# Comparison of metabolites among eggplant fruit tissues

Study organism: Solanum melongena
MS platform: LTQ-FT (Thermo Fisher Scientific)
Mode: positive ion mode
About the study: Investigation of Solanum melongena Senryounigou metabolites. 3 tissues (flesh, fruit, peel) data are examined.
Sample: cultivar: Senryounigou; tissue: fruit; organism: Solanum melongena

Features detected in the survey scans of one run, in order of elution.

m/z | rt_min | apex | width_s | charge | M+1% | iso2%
470.357 | 38.72 | 1.3e3 | 26 | - | - | -
1132.706 | 38.72 | 1.2e3 | 24 | - | - | -
712.499 | 38.72 | 1.1e3 | 11 | - | - | -
744.476 | 38.72 | 9.1e2 | 16 | - | - | -
1132.652 | 38.72 | 6.1e2 | 64 | - | - | -
728.523 | 38.76 | 1.6e3 | 124 | - | - | -
515.333 | 38.76 | 1.3e3 | 16 | - | - | -
810.896 | 38.76 | 1.2e3 | 16 | - | - | -
1118.776 | 38.81 | 2.5e3 | 32 | - | - | -
756.535 | 38.81 | 6.9e2 | 27 | - | - | -
709.449 | 38.81 | 5.5e2 | 16 | - | - | -
1133.570 | 38.81 | 4.6e2 | 16 | - | - | -
378.015 | 38.85 | 1.8e3 | 11 | - | - | -
609.269 | 38.85 | 1.5e3 | 21 | 1 | 57 | -
1132.829 | 38.85 | 6.9e2 | 16 | - | - | -
739.569 | 38.85 | 6.2e2 | 27 | - | - | -
1104.707 | 38.90 | 1.6e3 | 165 | - | - | -
1102.618 | 38.90 | 1.5e3 | 11 | - | - | -
727.510 | 38.90 | 1.3e3 | 127 | - | - | -
611.287 | 38.90 | 1.2e3 | 60 | - | - | -
379.045 | 38.90 | 7.7e2 | 35 | - | - | -
379.029 | 38.90 | 7.1e2 | 34 | - | - | -
235.189 | 38.90 | 5.0e2 | 30 | - | - | -
1119.694 | 38.94 | 2.8e3 | 35 | - | - | -
601.334 | 38.94 | 2.1e3 | 32 | - | - | -
859.533 | 38.94 | 8.8e2 | 35 | - | - | -
117.589 | 38.94 | 7.9e2 | 30 | - | - | -
850.544 | 38.99 | 1.2e3 | 59 | - | - | -
540.626 | 38.99 | 9.2e2 | 26 | 3 | 65 | -
266.232 | 39.03 | 1.7e3 | 13 | - | - | -
249.206 | 39.03 | 1.1e3 | 43 | - | - | -
704.523 | 39.03 | 1.0e3 | 24 | - | - | -
449.252 | 39.03 | 9.4e2 | 40 | - | - | -
1103.756 | 39.03 | 8.6e2 | 38 | - | - | -
610.247 | 39.03 | 7.8e2 | 21 | - | - | -
1123.707 | 39.07 | 2.9e3 | 163 | 1 | 71 | -
1123.595 | 39.07 | 1.5e3 | 130 | - | - | -
618.361 | 39.07 | 9.7e2 | 16 | - | - | -
1120.785 | 39.07 | 7.3e2 | 35 | - | - | -
378.059 | 39.07 | 6.6e2 | 21 | - | - | -
449.246 | 39.07 | 5.7e2 | 16 | - | - | -
466.293 | 39.12 | 1.5e3 | 35 | - | - | -
1140.747 | 39.12 | 1.4e3 | 24 | - | - | -
703.510 | 39.12 | 1.3e3 | 48 | - | - | -
583.326 | 39.12 | 1.2e3 | 32 | - | - | -
743.450 | 39.12 | 1.2e3 | 178 | - | - | -
1124.738 | 39.12 | 1.1e3 | 95 | - | - | -
1133.658 | 39.12 | 8.1e2 | 18 | - | - | -
1124.831 | 39.12 | 7.7e2 | 46 | - | - | -
449.239 | 39.12 | 7.5e2 | 35 | - | - | -
379.030 | 39.12 | 7.2e2 | 32 | - | - | -
449.276 | 39.12 | 6.3e2 | 27 | - | - | -
378.016 | 39.16 | 2.1e3 | 40 | - | - | -
738.564 | 39.16 | 1.5e3 | 98 | - | - | -
724.491 | 39.16 | 1.2e3 | 124 | - | - | -
377.045 | 39.16 | 1.0e3 | 27 | - | - | -
376.010 | 39.16 | 8.0e2 | 52 | - | - | -
541.282 | 39.20 | 2.5e3 | 16 | - | - | -
376.019 | 39.20 | 1.9e3 | 32 | 1 | 38 | -
1132.613 | 39.20 | 9.7e2 | 43 | - | - | -
1101.871 | 39.20 | 7.0e2 | 29 | - | - | -
744.526 | 39.20 | 6.1e2 | 29 | - | - | -
236.186 | 39.20 | 4.8e2 | 24 | - | - | -
1103.620 | 39.29 | 7.3e2 | 30 | - | - | -
710.484 | 39.34 | 2.3e3 | 41 | - | - | -
745.492 | 39.34 | 1.1e3 | 45 | - | - | -
810.392 | 39.34 | 1.1e3 | 24 | - | - | -
449.272 | 39.34 | 9.8e2 | 43 | - | - | -
723.496 | 39.34 | 9.5e2 | 16 | - | - | -
540.592 | 39.34 | 6.6e2 | 43 | - | - | -
466.278 | 39.34 | 5.1e2 | 16 | - | - | -
1132.705 | 39.39 | 1.1e3 | 27 | - | - | -
188.017 | 39.39 | 8.9e2 | 56 | - | - | -
685.448 | 39.39 | 8.8e2 | 85 | - | - | -
811.380 | 39.39 | 8.3e2 | 69 | - | - | -
608.775 | 39.39 | 7.3e2 | 14 | - | - | -
469.338 | 39.39 | 7.2e2 | 30 | - | - | -
739.569 | 39.43 | 8.6e2 | 71 | - | - | -
293.211 | 39.48 | 2.5e3 | 33 | - | - | -
739.532 | 39.48 | 2.0e3 | 70 | - | - | -
561.819 | 39.48 | 7.8e2 | 19 | - | - | -
702.507 | 39.52 | 2.9e3 | 140 | - | - | -
1120.754 | 39.52 | 1.6e3 | 58 | - | - | -
810.349 | 39.52 | 1.1e3 | 64 | - | - | -
236.180 | 39.52 | 7.2e2 | 62 | - | - | -
597.304 | 39.57 | 1.6e3 | 22 | - | - | -
614.330 | 39.57 | 1.1e3 | 16 | - | - | -
311.222 | 39.57 | 1.0e3 | 16 | - | - | -
1133.792 | 39.57 | 9.8e2 | 49 | - | - | -
739.474 | 39.61 | 1.4e3 | 132 | - | - | -
1494.761 | 39.61 | 1.3e3 | 30 | - | - | -
716.524 | 39.61 | 1.0e3 | 57 | - | - | -
743.409 | 39.61 | 8.8e2 | 28 | - | - | -
743.526 | 39.61 | 8.3e2 | 105 | - | - | -
610.234 | 39.61 | 6.7e2 | 78 | - | - | -
378.007 | 39.61 | 6.6e2 | 30 | - | - | -
738.547 | 39.66 | 2.3e3 | 135 | 1 | 54 | -
579.294 | 39.66 | 2.0e3 | 19 | - | - | -
739.457 | 39.66 | 1.1e3 | 67 | - | - | -
1124.512 | 39.66 | 1.0e3 | 149 | - | - | -
